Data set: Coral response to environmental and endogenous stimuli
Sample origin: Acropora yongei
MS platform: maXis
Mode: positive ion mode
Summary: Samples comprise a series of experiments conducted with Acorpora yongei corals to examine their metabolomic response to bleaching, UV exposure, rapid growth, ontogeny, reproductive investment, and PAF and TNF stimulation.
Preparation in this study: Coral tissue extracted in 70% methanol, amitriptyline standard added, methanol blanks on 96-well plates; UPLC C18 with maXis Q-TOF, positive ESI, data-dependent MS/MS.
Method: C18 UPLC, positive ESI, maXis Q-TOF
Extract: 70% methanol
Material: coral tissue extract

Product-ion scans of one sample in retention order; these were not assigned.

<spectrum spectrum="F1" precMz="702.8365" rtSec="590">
<MZ>226.9500 362.9253 294.9374 430.9128 158.9651 336.9335 321.2585 489.3443 498.8464 498.9045 236.9843 363.9308 420.3008 349.2639 501.0491 215.1790 501.3432 432.9241 302.8976 320.1002 228.9471 429.1517 637.4445 191.0717 225.2850 700.5215 404.8994 510.8886</MZ>
<i>100 66 28 11 11 8 7 7 7 7 6 6 6 6 6 6 6 6 6 6 6 6 6 6 6 6 5 5</i>
</spectrum>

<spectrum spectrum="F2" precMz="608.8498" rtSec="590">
<MZ>200.9523 226.9521 471.3405 336.9273 243.9340 527.2794 340.8940 354.2693 433.3507 221.1521 251.2048 226.9819 238.9091 264.9417 285.0670 406.9042 590.5263 605.3640 125.0959 378.9319 266.1416 408.3145 476.8864 577.8564 270.9913 337.8474 265.9612 201.9482</MZ>
<i>100 45 27 25 16 15 14 14 14 14 14 13 12 12 12 12 12 12 12 12 12 11 11 11 11 11 11 10</i>
</spectrum>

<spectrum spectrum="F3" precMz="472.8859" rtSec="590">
<MZ>200.9519 471.3370 405.3315 226.9495 174.9540 471.2317 178.0819 407.3901 265.9760 156.1061 362.9246 201.9624 268.9933 107.9617 158.9689 264.8995 428.8590 129.9880 470.3853 406.3464 336.9358 337.3574 300.7126 440.2469 455.2933 209.7891 266.9571 299.2235</MZ>
<i>100 21 17 15 10 9 9 9 8 8 8 8 8 7 7 7 7 7 7 7 6 6 6 6 6 6 6 6</i>
</spectrum>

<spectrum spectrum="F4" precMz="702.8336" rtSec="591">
<MZ>430.9156 294.9346 226.9510 362.9292 498.9050 158.9630 332.1366 566.8843 330.2099 630.8305 431.9200 230.9212 359.8923 503.3069 432.9235 365.9394 200.9543 527.3217 283.0785 335.2559 389.1855 499.9180 615.4499 350.1504 634.0887 644.8484 360.4059 422.1642</MZ>
<i>100 84 81 73 33 22 18 15 14 14 13 12 12 12 11 11 10 10 10 10 10 10 10 9 9 9 9 9</i>
</spectrum>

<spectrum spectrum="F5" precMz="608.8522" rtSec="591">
<MZ>200.9523 158.9676 201.9564 268.9482 336.9286 265.9613 471.3461 541.3711 404.9123 242.9253 226.9546 337.9359 133.9854 285.1583 543.3594 270.8641 311.1417 212.0990 173.0825 327.7661 335.2850 349.1605 130.9915 465.3497 419.3352 205.1913 217.0842 447.8966</MZ>
<i>100 33 33 22 18 16 16 15 15 13 13 13 13 12 12 12 12 12 11 11 11 11 11 11 11 10 10 10</i>
</spectrum>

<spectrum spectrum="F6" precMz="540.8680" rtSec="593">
<MZ>200.9519 471.3444 226.9528 266.1219 135.0018 139.0399 473.3766 354.1941 158.9618 231.1323 407.2613 388.8782 472.3372 140.9567 497.3581 227.9482 265.9631 310.9268 232.8905 201.9537 467.2651 513.3022 198.9838 243.9356 137.0990 277.2118 288.1935 336.9133</MZ>
<i>100 39 22 18 16 16 15 14 14 14 13 12 12 12 12 12 11 11 10 10 10 10 10 10 9 9 9 9</i>
</spectrum>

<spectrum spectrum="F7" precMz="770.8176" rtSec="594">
<MZ>226.9495 362.9243 430.9132 294.9367 158.9619 184.0715 364.9211 149.0943 186.0751 641.8506 404.3571 768.5648 446.8419 434.8566 701.5015 606.3800 382.3385 200.9511 274.7410 393.2845 587.4227 709.5187 364.9933 564.5312 572.8651 363.9333 567.9124 634.8659</MZ>
<i>100 76 37 21 18 14 14 10 9 9 8 8 8 8 8 8 8 7 7 7 7 7 7 7 7 7 7 7</i>
</spectrum>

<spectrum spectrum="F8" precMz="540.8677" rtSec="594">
<MZ>200.9497 129.9880 158.9638 226.9482 511.3361 474.3407 406.3484 174.9517 244.0167 502.2948 243.9375 305.2421 132.9866 265.9618 363.1288 472.3411 202.9525 130.9883 484.2791 310.9185 336.9465 211.2434 538.3201 539.2625 262.1586 362.8558 538.4818 471.2899</MZ>
<i>100 22 20 18 17 12 11 10 10 10 9 9 9 9 9 9 8 7 7 6 6 6 6 6 6 6 6 5</i>
</spectrum>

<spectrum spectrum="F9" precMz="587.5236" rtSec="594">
<MZ>226.9475 571.3854 585.4233 164.9295 413.2780 158.9620 249.0790 377.0722 567.4762 404.9153 585.2878 336.9243 381.1176 338.9294 267.9550 293.2006 266.9818 449.3512 319.1878 448.9141 469.9429 519.2736 221.1155 228.9550 501.3586 400.8789 519.4097 243.9328</MZ>
<i>100 46 37 36 35 35 32 32 31 29 27 26 26 26 25 25 24 24 24 24 24 23 23 22 20 20 20 19</i>
</spectrum>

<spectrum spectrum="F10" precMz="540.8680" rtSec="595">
<MZ>200.9498 226.9510 158.9655 239.9620 504.3058 197.9743 442.8852 255.1184 168.0810 201.9536 408.8692 439.2990 216.1052 265.9660 526.3424 129.9953 271.9747 517.1598 175.9476 404.8990 337.1377 134.0149 323.2051 227.9511 258.0256 268.8363 181.0901 474.2644</MZ>
<i>100 16 14 10 10 9 9 9 9 9 8 8 8 8 8 8 8 8 7 7 7 7 7 7 6 6 6 6</i>
</spectrum>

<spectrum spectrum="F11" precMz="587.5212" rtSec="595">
<MZ>158.9635 296.9554 585.4029 336.9246 472.8927 450.3576 525.4296 519.4268 388.3248 419.1668 160.0861 539.8284 226.9512 243.9399 545.0801 135.0028 518.9128 540.9017 585.5692 524.8185 520.4237 130.0225 387.4037 270.9779 513.4147 419.3591 447.8875 244.9418</MZ>
<i>100 85 80 75 74 73 73 72 69 69 66 65 64 62 62 61 61 61 61 59 58 56 56 54 54 53 53 52</i>
</spectrum>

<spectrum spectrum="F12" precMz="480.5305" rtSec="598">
<MZ>226.9595 105.0720 345.2366 478.7661 107.9556 229.2726 191.1461 106.9489 278.0977 165.0915 330.8643 393.2157 478.5180 232.9303 242.8475 242.2865 458.1348 478.6791 312.0372</MZ>
<i>100 74 72 71 67 67 63 61 61 59 56 56 52 45 45 39 39 35 34</i>
</spectrum>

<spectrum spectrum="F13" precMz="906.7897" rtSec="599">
<MZ>226.9488 498.8991 362.9248 566.8841 430.9094 469.9140 498.9430 838.8170 486.9156 499.9256 566.9321 635.8985 407.3929 580.8773 702.8613 322.1391 523.8422 703.8344 540.8636 431.9077 198.9496 500.9005 579.8752 294.9395 443.3409 90.9768 625.8635 363.9233</MZ>
<i>100 90 80 77 64 25 23 22 21 21 21 20 20 20 20 19 18 18 18 17 17 16 16 16 16 16 16 15</i>
</spectrum>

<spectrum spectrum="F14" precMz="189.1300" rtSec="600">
<MZ>134.0947 149.1188 135.0950 145.0880 124.0759 160.1109 147.0989 132.0612 143.0837 148.1072 173.0842 173.1069 174.1147 149.8342</MZ>
<i>100 54 24 18 16 15 15 14 14 13 13 13 12 5</i>
</spectrum>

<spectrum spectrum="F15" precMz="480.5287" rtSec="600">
<MZ>478.8600 195.1336 140.9610 349.1549 343.2155 218.9225 274.1151 151.0645 477.2370 420.3607 189.0216 384.3576 307.1859 478.3289 267.0538 361.1714 387.3325 275.7782 405.3067 478.5727 330.8775 249.9313 476.5156</MZ>
<i>100 84 83 83 81 80 69 67 66 64 60 56 51 50 49 47 47 46 46 40 39 27 23</i>
</spectrum>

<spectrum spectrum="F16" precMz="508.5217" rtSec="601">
<MZ>170.9624 200.9565 442.8223 175.9555 451.2801 371.1916 450.2618 165.0835 226.9445 158.9610 261.9405 227.1285 371.1647 233.1121 230.9294 420.2921 349.0998 351.2038 505.3968 469.3234 217.1128 505.0166 506.4092 505.6608</MZ>
<i>100 97 90 80 80 79 79 73 72 66 66 63 59 55 54 54 52 49 48 45 44 37 35 25</i>
</spectrum>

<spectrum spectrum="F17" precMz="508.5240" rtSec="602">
<MZ>174.9520 230.9337 158.9659 170.9711 200.9547 226.8838 283.1158 324.8690 446.1645 107.9642 301.2178 319.2297 226.9534 310.9177 208.9519 316.7950 243.9505 438.2340 491.2675 373.2400 506.5656 234.8912 403.2248 467.1640 217.1227 322.1878 504.3665 389.0841</MZ>
<i>100 75 73 65 64 63 63 63 57 56 52 49 47 47 46 44 42 41 40 38 36 34 34 34 33 33 32 28</i>
</spectrum>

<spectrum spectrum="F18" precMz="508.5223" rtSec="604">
<MZ>158.9660 284.2976 200.9516 489.0574 198.9921 446.9780 129.9897 313.0145 243.2782 493.3492 505.3073 311.8150 184.8937 242.9214 326.3504 506.2472 492.5670 346.1128 272.9207 327.2175 141.0936 371.1742 445.2126 506.3905 239.9558 505.4370 505.3878 268.9374</MZ>
<i>100 89 83 79 74 74 70 68 67 65 65 62 60 60 58 58 56 55 52 50 48 48 48 46 39 39 38 36</i>
</spectrum>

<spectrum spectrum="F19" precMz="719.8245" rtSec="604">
<MZ>226.9498 310.9271 243.9465 242.9194 200.9501 472.8957 362.9267 364.8881 379.9170 446.9065 302.9873 336.9315 175.9535 279.1268 207.0908 452.3291 711.8042 657.2363 265.1389 311.9240 396.8817 606.9163 462.3991 404.9069 228.0713 265.9659 447.1968 300.9054</MZ>
<i>100 58 38 37 26 24 22 20 20 20 19 19 18 18 17 17 17 17 16 16 16 16 16 15 15 15 15 14</i>
</spectrum>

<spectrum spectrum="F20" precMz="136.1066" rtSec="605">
<MZ>121.0875 120.0795 136.1095 106.0652 134.0953 122.0905 93.0746 118.0626 94.0680 93.0573 96.0767 119.0705 105.0672 109.0100 117.0552 95.0724 95.0879 116.0604 130.0628 107.0676 91.0392 107.0820 91.0548 103.0533 132.9153 104.0456 92.0495 132.0746</MZ>
<i>100 60 26 23 18 12 6 6 4 4 4 4 4 3 3 3 3 3 3 3 3 3 3 3 3 3 3 2</i>
</spectrum>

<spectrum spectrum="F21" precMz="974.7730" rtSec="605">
<MZ>566.8867 430.9097 498.8987 226.9495 362.9195 634.8760 498.9724 294.9445 587.5620 200.9490 353.0883 432.9257 740.3557 467.5484 575.1580 971.6102 301.8992 158.9641 569.9531 570.8609 897.8018 706.9934 707.0410 778.9908 227.9501 266.9621 499.9109 463.3214</MZ>
<i>100 90 90 65 57 53 19 18 18 18 17 17 16 16 15 15 15 15 15 15 15 14 14 14 14 14 14 13</i>
</spectrum>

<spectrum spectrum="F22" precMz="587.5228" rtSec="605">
<MZ>226.9494 200.9526 158.9613 275.1499 585.4264 585.2439 245.1122 585.4775 363.8456 336.9284 216.9271 244.9344 316.0309 269.0868 585.3722 443.3565 527.4418 265.9647 433.3481 266.9653 336.8914 414.7759 209.1225 243.0971 235.0933 545.4214 502.3523 571.4554</MZ>
<i>100 49 47 43 42 40 38 38 38 36 35 35 35 35 33 32 31 30 30 30 30 30 29 29 28 28 28 28</i>
</spectrum>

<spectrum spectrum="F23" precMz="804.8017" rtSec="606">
<MZ>226.9495 430.9145 200.9443 158.9620 227.9532 186.1238 363.9481 172.9843 362.9048 600.8640 431.9159 462.8593 284.1051 702.8544 498.8956 645.8292 672.5306 149.0213 598.3786 539.3313 476.9445 668.8250 709.8468 119.0815 265.9630 378.8942 671.4627 396.8799</MZ>
<i>100 30 30 28 27 23 20 19 19 19 19 19 18 17 17 17 17 17 17 17 16 16 16 16 16 16 16 15</i>
</spectrum>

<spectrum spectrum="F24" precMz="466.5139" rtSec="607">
<MZ>226.9499 179.9723 300.8916 403.2347 464.3655 158.9635 295.1199 192.0741 294.1600 242.2828 385.1546 129.9862 255.1088 323.2229 464.4212 398.9818 464.3140 243.2689</MZ>
<i>100 50 50 40 40 40 40 36 36 33 29 27 26 24 23 22 21 17</i>
</spectrum>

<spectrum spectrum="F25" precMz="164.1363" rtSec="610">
<MZ>135.1048 134.0962 148.1122 149.1215 136.1086 120.0830 118.0703 106.0682 121.0868 93.0696 123.0898 133.0838 122.0960 150.1201 150.0762 126.9684 135.1581 136.0597 93.0868</MZ>
<i>100 55 38 19 18 12 10 9 9 8 7 7 7 6 5 4 3 3 2</i>
</spectrum>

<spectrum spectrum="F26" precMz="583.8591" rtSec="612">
<MZ>226.9477 200.9508 243.9426 118.9712 242.9617 125.0957 562.3505 499.8195 242.9212 299.3022 450.3672 265.9521 223.1807 493.3447 228.9617 175.9501 312.3001 158.9716 107.9669 515.4457 314.0470 294.9305 370.1990 532.8502 541.4061 569.4662 311.0107 318.2579</MZ>
<i>100 24 24 19 18 16 16 15 15 15 15 15 14 14 14 14 14 13 12 12 11 11 11 11 11 11 10 10</i>
</spectrum>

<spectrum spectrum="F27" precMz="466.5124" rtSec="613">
<MZ>129.9892 214.2484 255.0452 464.4168 237.1708 158.9609 226.9530 159.9611 307.0399 421.2881 239.9527 333.1953 385.1858 209.0745 174.9537 265.9665 338.1578 341.1765 464.5198 335.1854 128.9536 464.2753</MZ>
<i>100 99 96 94 91 84 81 78 73 73 69 69 66 61 60 57 55 51 51 48 45 37</i>
</spectrum>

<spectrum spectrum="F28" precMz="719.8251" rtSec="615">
<MZ>226.9498 243.9427 200.9514 362.9248 378.9164 430.9239 310.9334 686.9863 158.9601 242.9209 570.8557 227.9548 267.9666 294.9434 147.0031 381.8197 296.0173 459.3884 531.4747 599.4303 717.4885 717.5605 632.5209 716.7690 265.9667 311.9261 336.9231 404.9259</MZ>
<i>100 41 29 26 23 23 20 20 20 19 19 19 19 17 16 16 15 15 15 15 15 14 14 14 14 14 14 14</i>
</spectrum>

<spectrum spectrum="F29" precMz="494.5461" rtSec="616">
<MZ>158.9686 357.1518 291.9810 226.9545 242.2822 295.1488 334.8484 270.2721 492.5520 216.9204 381.2918 243.2818 288.1949 218.0797 218.9176 459.8246 490.9500 458.4088 385.1722 453.3437 488.8400 358.8252</MZ>
<i>100 95 66 64 64 61 57 54 54 53 53 52 49 47 45 45 45 41 40 25 24 20</i>
</spectrum>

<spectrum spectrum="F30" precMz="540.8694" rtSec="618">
<MZ>200.9533 129.9858 226.9508 265.9610 197.9745 539.2630 336.9424 404.9254 475.3861 158.9644 270.3083 473.3662 242.9415 134.9989 205.0323 200.9859 337.9514 448.3957 269.8733</MZ>
<i>100 27 23 18 13 13 12 11 11 10 10 9 8 8 8 7 5 5 5</i>
</spectrum>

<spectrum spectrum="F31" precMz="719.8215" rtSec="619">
<MZ>226.9495 378.9105 200.9572 243.9387 336.9284 362.9359 430.9232 379.9168 472.9192 174.9518 244.9552 563.3868 296.9873 242.9272 498.8979 265.9604 718.0168 156.9281 424.8757 227.9640 254.9540 445.3655 425.1383 505.3943 583.4302 175.1071 531.8927 460.3490</MZ>
<i>100 35 31 23 21 20 19 18 17 15 15 15 15 15 15 14 14 14 14 14 13 13 12 12 12 12 12 12</i>
</spectrum>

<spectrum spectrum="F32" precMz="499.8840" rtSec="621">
<MZ>158.9634 226.9489 497.5831 496.5587 90.9775 159.9685 497.3217 160.9568 459.3523 219.0935 295.0444 230.9292 265.9577 457.2902 455.3474 227.9510 232.0617 252.8661 161.8366 174.9562 426.2900 497.3794 437.1778 490.7793</MZ>
<i>100 52 11 10 10 10 8 7 7 7 7 7 6 6 6 5 5 5 5 5 4 3 3 3</i>
</spectrum>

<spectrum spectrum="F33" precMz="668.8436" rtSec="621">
<MZ>226.9499 158.9635 227.9508 566.8789 430.9116 404.9024 364.9333 665.4807 431.9091 380.9553 200.9450 394.8873 504.9445 243.9379 216.0406 270.9743 397.0042 379.9344 446.9018 466.3055 603.4500 336.9214 444.2930 569.4419 294.9329 601.4760 602.4476 396.3185</MZ>
<i>100 36 25 23 21 19 19 17 16 16 15 15 15 14 14 14 14 13 13 13 13 13 13 13 12 12 12 12</i>
</spectrum>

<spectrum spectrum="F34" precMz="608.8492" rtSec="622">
<MZ>336.9244 200.9519 226.9475 404.9148 472.8972 265.9598 498.8958 129.9907 405.9257 561.4839 338.9287 606.4130 463.4065 379.9137 402.9413 605.4234 362.9271 336.9923 407.1335 294.9464 447.9146 520.4474 227.9516 249.1590 401.9417 434.3170 244.9174 299.0655</MZ>
<i>100 58 53 45 36 21 19 16 15 15 15 15 15 14 14 14 14 14 14 13 13 13 13 13 12 12 11 11</i>
</spectrum>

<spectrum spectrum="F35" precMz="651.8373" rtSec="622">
<MZ>226.9534 243.9412 242.9280 200.9479 227.9558 465.2162 294.9361 584.8869 367.9137 207.0913 459.8915 535.4044 244.9455 310.9345 348.9928 649.4649 649.5056 158.9592 311.9388 401.9419 447.8927 532.8552 404.9119 228.9533 391.3356 430.9061 554.4653 336.9265</MZ>
<i>100 41 35 30 24 21 19 19 18 17 17 16 15 15 15 15 15 15 14 14 14 14 13 12 12 12 12 11</i>
</spectrum>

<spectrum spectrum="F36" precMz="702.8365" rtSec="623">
<MZ>226.9512 294.9358 362.9258 158.9626 430.9113 498.8973 227.9520 641.4907 228.9531 670.0028 295.9277 174.9276 362.3876 431.7819 363.9419 570.3650 249.1179 336.9266 663.3893 132.9229 419.3547 479.3625 699.9770 438.1948 362.7059 495.1417 624.8452 135.0006</MZ>
<i>100 17 17 11 8 8 7 4 4 4 4 4 4 4 4 4 3 3 3 3 3 3 3 3 3 3 3 3</i>
</spectrum>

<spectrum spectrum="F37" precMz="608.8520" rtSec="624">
<MZ>200.9506 226.9540 336.9312 265.9642 197.9774 394.8904 447.9132 411.4734 208.1033 227.9604 258.9122 494.5662 375.9271 137.0548 460.3137 311.9349 268.9443 461.3646 129.9886 525.2660 410.3398 430.9133 606.9074 589.5111 158.9676 310.9200 442.1405 589.4579</MZ>
<i>100 35 24 20 15 15 13 13 13 13 13 12 12 12 11 11 11 11 10 10 10 10 10 10 10 10 10 10</i>
</spectrum>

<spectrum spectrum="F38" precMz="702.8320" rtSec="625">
<MZ>226.9496 362.9232 430.9121 294.9355 158.9629 227.9528 361.9435 218.9167 363.9314 362.1517 670.9748 159.9685 263.1202 262.1462 336.9194 566.9274 540.8869 700.5543 245.1127 347.1757 452.3158 228.9584 432.9518 558.0962 226.9872 257.0351 531.2795 566.8900</MZ>
<i>100 30 15 13 12 7 4 4 4 4 4 4 4 3 3 3 3 3 3 3 3 3 3 3 3 3 3 3</i>
</spectrum>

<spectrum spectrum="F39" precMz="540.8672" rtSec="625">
<MZ>200.9501 158.9640 129.9837 226.9481 211.0500 239.0838 298.2939 336.9167 392.1810 268.9533 522.4267 204.0345 106.9485 170.0474 205.0278 267.9620 539.3282 133.9893 230.9321 201.9533 357.2224 415.3488 132.9616 197.9695 383.8896 395.1662 538.5844 135.1806</MZ>
<i>100 34 25 21 18 18 16 16 16 15 14 14 13 13 13 13 13 12 12 11 11 11 11 11 11 11 10 10</i>
</spectrum>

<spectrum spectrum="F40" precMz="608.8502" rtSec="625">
<MZ>336.9272 200.9514 404.9134 226.9464 265.9635 494.5648 535.4068 533.2309 174.9377 606.4302 607.3470 605.4163 405.3268 472.8914 268.9566 406.9391 333.9436 377.2932 446.9185 361.1601 389.2974 430.9131 541.4286 158.9582 325.2471 436.3582 362.9271 523.3460</MZ>
<i>100 75 58 45 22 21 20 19 18 18 18 15 15 15 14 14 14 14 14 14 14 14 14 13 13 13 13 13</i>
</spectrum>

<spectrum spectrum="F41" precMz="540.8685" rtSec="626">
<MZ>200.9541 135.0042 226.9542 158.9636 270.9783 129.9856 201.9583 265.9728 221.9845 189.1290 184.9755 354.0934 163.1054 174.9514 165.0965 298.9104 475.3146 411.2919 273.0264 311.9175 177.1298 151.1286 320.8663 539.3438 446.8989 484.3735 268.9379 296.2258</MZ>
<i>100 22 21 21 20 20 15 15 14 13 13 12 11 11 11 11 10 10 10 10 10 9 9 9 8 8 8 7</i>
</spectrum>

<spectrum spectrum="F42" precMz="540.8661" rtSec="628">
<MZ>200.9512 336.9242 226.9491 404.9432 265.9603 337.9203 499.4019 129.9851 266.9667 539.3322 298.9032 228.9439 294.0476 524.3766 268.9619 155.1452 198.9754 158.9634 265.3109 311.9172 475.3445 197.9760 117.9987 537.6392 227.9482 404.9112 455.1316 239.9591</MZ>
<i>100 31 25 15 10 10 10 9 9 9 8 8 8 8 8 8 7 7 7 7 7 7 7 7 7 6 6 6</i>
</spectrum>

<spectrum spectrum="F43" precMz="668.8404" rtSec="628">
<MZ>226.9483 430.9163 362.9204 307.2495 197.0794 566.8855 294.9339 175.0302 226.8768 239.0782 158.9666 394.8823 243.9403 462.8646 635.8723 311.1479 514.8996 366.2696 535.4955 599.8528 634.8699 431.9140 436.8748 465.2184 601.4460 311.2778 221.1134 358.1265</MZ>
<i>100 28 22 19 19 18 16 16 15 15 14 14 14 13 13 13 13 13 13 13 13 12 12 12 12 11 11 11</i>
</spectrum>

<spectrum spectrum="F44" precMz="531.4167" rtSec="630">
<MZ>226.9516 158.9662 394.2041 200.9485 228.9509 150.1350 529.4294 362.9385 443.3943 507.2175 190.9184 129.0537 227.9552 487.4021 233.0798 237.1077 483.3070 90.9774 363.0712 397.3358 189.0092 175.9511 528.4336 341.2187 493.5594 298.0931 298.9080 420.3227</MZ>
<i>100 72 33 27 26 24 23 22 22 22 21 20 20 20 19 19 19 18 18 17 17 16 16 15 15 15 14 14</i>
</spectrum>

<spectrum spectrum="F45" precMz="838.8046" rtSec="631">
<MZ>226.9497 430.9136 362.9272 498.9038 294.9414 158.9619 566.8907 363.9295 431.9144 634.8660 352.9042 227.9580 176.1462 401.9384 197.9778 498.9750 594.8593 293.0222 636.8699 432.9303 500.9211 702.8777 770.8444 174.9518 448.9047 499.8956 592.8901 655.5766</MZ>
<i>100 96 87 29 27 26 19 18 17 15 12 11 10 10 9 9 9 9 9 8 8 8 8 8 8 8 8 8</i>
</spectrum>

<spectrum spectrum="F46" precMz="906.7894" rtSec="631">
<MZ>430.9134 566.8895 498.8987 362.9244 226.9510 634.8715 294.9382 702.8668 770.8517 200.9544 567.8846 491.8492 624.8666 635.0063 581.4178 214.9957 439.2088 243.9315 488.8701 295.9490 572.2263 489.0637 158.9643 299.0177 838.8297 363.9435 494.5511 629.2671</MZ>
<i>100 70 56 48 39 25 22 15 15 14 13 13 13 13 13 12 12 12 12 11 11 11 11 11 11 10 10 10</i>
</spectrum>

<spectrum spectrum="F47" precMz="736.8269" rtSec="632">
<MZ>226.9518 158.9639 430.9101 362.9252 472.8889 243.9501 430.9728 498.8961 283.0886 601.4692 295.9476 498.9283 676.8423 265.9589 273.2013 294.9433 514.8831 227.9550 601.0397 321.2343 395.8926 566.8915 634.8609 228.9627 352.4183 468.8683 531.4154 336.9293</MZ>
<i>100 45 37 35 31 25 22 20 20 19 18 18 18 18 18 17 17 16 16 16 16 15 15 15 15 15 14 14</i>
</spectrum>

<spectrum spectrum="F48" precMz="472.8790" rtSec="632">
<MZ>200.9529 158.9641 174.9518 129.9879 226.9513 121.0144 391.3047 308.1860 349.2684 471.3338 306.9121 204.0555 385.1443 269.0886 339.1407</MZ>
<i>100 39 27 17 17 16 15 14 14 14 14 13 12 11 11</i>
</spectrum>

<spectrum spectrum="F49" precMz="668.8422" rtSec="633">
<MZ>226.9515 362.9273 532.4348 430.9135 566.8990 294.9343 634.8852 666.5887 269.0594 487.8896 400.8661 572.2267 614.3746 353.9221 604.4799 533.0411 551.3358 363.9233 603.3550 265.9606 393.8838 228.9526 627.5762 158.9669 567.8695 463.2061 533.4573 303.1134</MZ>
<i>100 51 48 34 32 27 26 25 21 21 21 20 20 20 20 19 19 19 18 18 18 17 16 16 16 16 16 15</i>
</spectrum>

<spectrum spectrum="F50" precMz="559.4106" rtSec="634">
<MZ>158.9662 226.9498 557.4876 218.9159 200.9519 216.9238 218.9330 557.3693 485.4032 352.8958 503.4843 222.9521 291.1510 294.9308 489.9167 332.2229 355.0038 557.4517 107.9659 366.9443 352.9220 493.0537 218.9219 295.8730 336.9371 491.2876 557.5901 388.2978</MZ>
<i>100 72 44 42 40 39 32 29 27 26 26 26 25 25 25 24 24 23 23 22 22 22 22 22 22 21 20 19</i>
</spectrum>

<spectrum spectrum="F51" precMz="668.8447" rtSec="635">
<MZ>226.9489 362.9229 430.9197 378.9274 478.8571 227.9664 158.9589 294.9387 599.4754 267.0839 447.3742 265.9630 404.9034 431.9184 98.9163 336.9135 570.8486 128.9537 634.4583 301.1441 295.0007 363.9198 569.3958 601.2822 270.9749 393.3180 466.9428 338.9310</MZ>
<i>100 75 31 21 21 21 18 18 18 18 17 16 16 16 16 16 15 15 14 14 14 14 14 14 13 13 13 13</i>
</spectrum>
